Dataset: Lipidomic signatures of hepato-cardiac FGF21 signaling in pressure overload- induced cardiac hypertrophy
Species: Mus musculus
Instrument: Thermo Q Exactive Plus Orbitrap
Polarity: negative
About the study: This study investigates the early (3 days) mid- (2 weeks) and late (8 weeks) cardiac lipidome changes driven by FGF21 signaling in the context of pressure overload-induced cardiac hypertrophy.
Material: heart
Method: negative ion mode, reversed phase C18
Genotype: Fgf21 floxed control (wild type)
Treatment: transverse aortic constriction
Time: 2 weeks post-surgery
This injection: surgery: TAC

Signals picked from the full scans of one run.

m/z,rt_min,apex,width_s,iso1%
889.4534,8.20,1.7e5,15,-
651.0285,8.20,8.6e4,15,-
891.4288,8.20,8.5e4,10,-
641.0451,8.20,8.4e4,7,-
843.4568,8.20,8.0e4,7,-
531.0269,8.20,8.0e4,9,-
212.9972,8.21,8.9e4,16,-
917.4220,8.21,8.1e4,11,-
363.0093,8.21,7.7e4,33,-
317.0060,8.21,7.5e4,14,-
762.5377,8.21,7.0e4,9,-
495.0092,8.21,6.8e4,18,-
605.0265,8.22,7.1e4,13,-
459.0111,8.22,6.8e4,8,-
523.0231,8.23,6.8e4,15,-
555.0292,8.23,6.5e4,28,-
603.0290,8.23,6.4e4,7,-
920.4603,8.24,3.5e5,11,-
924.4721,8.24,2.6e5,10,65
579.0281,8.24,9.6e4,37,-
918.4205,8.24,9.5e4,13,-
413.0257,8.24,7.8e4,38,-
527.0348,8.24,7.3e4,32,-
840.5170,8.26,2.2e5,11,47
916.4205,8.26,7.7e4,10,-
627.0291,8.26,7.2e4,32,-
320.9983,8.26,6.5e4,25,-
201.8581,8.27,3.0e5,23,-
198.8635,8.27,1.5e5,24,-
734.5143,8.27,1.2e5,10,62
902.4649,8.27,1.1e5,9,72
816.5564,8.27,7.9e4,11,72
581.0253,8.27,6.6e4,7,-
533.0061,8.27,6.4e4,16,-
259.9009,8.28,1.1e5,11,-
915.4211,8.28,7.7e4,11,-
619.0218,8.28,6.7e4,27,-
804.5466,8.29,1.6e5,12,-
762.5659,8.29,1.0e5,31,-
902.4870,8.29,9.0e4,9,-
